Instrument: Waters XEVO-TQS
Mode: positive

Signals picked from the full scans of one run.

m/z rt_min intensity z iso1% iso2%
490.629 13.88 9.1e6 - - -
496.582 13.88 8.4e6 - - -
687.203 13.93 8.1e6 - - -
474.114 13.98 9.2e6 - - -
488.005 14.04 9.8e6 - - -
496.518 14.04 9.0e6 - - -
584.853 14.09 9.2e6 - - -
711.398 14.09 8.0e6 - - -
496.390 14.14 1.1e7 - - -
460.480 14.19 1.0e7 - - -
496.326 14.25 1.0e7 - - -
540.046 14.25 9.2e6 - - -
754.602 14.25 7.9e6 - - -
554.960 14.30 7.4e6 - - -
583.893 14.35 7.6e6 - - -
606.616 14.46 8.6e6 - - -
606.168 14.51 8.6e6 - - -
474.562 14.51 8.2e6 - - -
540.814 14.62 8.6e6 - - -
473.986 14.62 7.5e6 - - -
